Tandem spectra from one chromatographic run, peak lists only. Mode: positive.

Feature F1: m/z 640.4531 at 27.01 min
mz,intensity
640.4542,100
605.4336,2

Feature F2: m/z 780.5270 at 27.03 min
mz,intensity
780.5285,100
309.2797,9
310.2815,2
778.5506,1
778.0491,1

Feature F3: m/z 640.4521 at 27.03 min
mz,intensity
640.4523,100
605.4287,2
605.9333,2

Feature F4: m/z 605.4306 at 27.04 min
mz,intensity
605.4304,100
265.9630,3

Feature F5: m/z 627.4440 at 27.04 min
mz,intensity
627.4445,100
626.9361,5
626.4384,5

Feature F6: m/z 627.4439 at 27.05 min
mz,intensity
627.4435,100
626.4354,5
626.9382,4

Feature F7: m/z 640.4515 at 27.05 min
mz,intensity
640.4514,100

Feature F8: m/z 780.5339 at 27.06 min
mz,intensity
780.5269,100
309.2776,6
310.2822,2
778.5530,2
778.0494,1

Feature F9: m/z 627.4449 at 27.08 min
mz,intensity
627.4448,100
626.4382,3
626.9373,2

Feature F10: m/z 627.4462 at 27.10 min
mz,intensity
627.4454,100
309.2805,1

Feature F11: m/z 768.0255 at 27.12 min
mz,intensity
768.0236,100
179.0021,12
226.9519,7
164.9845,6

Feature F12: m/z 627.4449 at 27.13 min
mz,intensity
627.4454,100
311.2950,1
309.2791,1

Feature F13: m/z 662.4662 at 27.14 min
mz,intensity
662.4659,100
627.9461,8
627.4460,6
628.4500,2

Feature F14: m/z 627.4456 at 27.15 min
mz,intensity
627.4453,100
311.2956,1
309.2797,1

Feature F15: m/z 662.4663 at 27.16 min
mz,intensity
662.4654,100
627.4453,5
627.9491,4
628.4449,2

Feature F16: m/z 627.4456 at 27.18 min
mz,intensity
627.4442,100
309.2792,1
311.2958,1

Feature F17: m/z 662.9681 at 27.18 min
mz,intensity
662.9669,100
627.4475,5
627.9437,3
628.4467,2

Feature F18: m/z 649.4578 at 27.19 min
mz,intensity
649.4549,100
648.4486,13
648.9509,9

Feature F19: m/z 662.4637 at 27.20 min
mz,intensity
662.4655,100
627.4432,3
627.9461,3
309.2777,1

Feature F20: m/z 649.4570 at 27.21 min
mz,intensity
649.4564,100
648.4495,7
648.9486,5

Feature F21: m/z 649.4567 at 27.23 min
mz,intensity
649.4569,100
311.2952,2
309.2806,2

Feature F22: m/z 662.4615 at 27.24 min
mz,intensity
662.4656,100
627.4462,3
627.9482,3
309.2799,2

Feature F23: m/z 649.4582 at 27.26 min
mz,intensity
649.4578,100
311.2930,2
309.2788,2

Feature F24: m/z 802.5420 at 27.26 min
mz,intensity
802.5415,100
309.2786,7

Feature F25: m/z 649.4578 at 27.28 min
mz,intensity
649.4567,100
309.2792,2
311.2947,2

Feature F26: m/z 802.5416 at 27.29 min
mz,intensity
802.5416,100
309.2791,8
800.5666,2
310.2811,2

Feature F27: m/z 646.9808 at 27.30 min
mz,intensity
311.2951,100
309.2796,92
310.2829,25

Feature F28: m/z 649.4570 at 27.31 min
mz,intensity
649.4573,100
311.2950,2
309.2795,2
312.2980,1
310.2829,1

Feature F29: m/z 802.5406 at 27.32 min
mz,intensity
802.5405,100
309.2790,9
310.2838,2
800.5613,2

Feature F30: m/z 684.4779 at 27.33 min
mz,intensity
684.4775,100
649.4578,25
649.9595,18
650.4640,8

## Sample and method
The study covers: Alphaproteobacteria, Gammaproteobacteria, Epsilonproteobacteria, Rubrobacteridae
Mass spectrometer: maXis
Sample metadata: extract: acetone extract of biomass; material: bacterial cells; method: C18 reversed phase, positive ESI, maXis QToF
Project: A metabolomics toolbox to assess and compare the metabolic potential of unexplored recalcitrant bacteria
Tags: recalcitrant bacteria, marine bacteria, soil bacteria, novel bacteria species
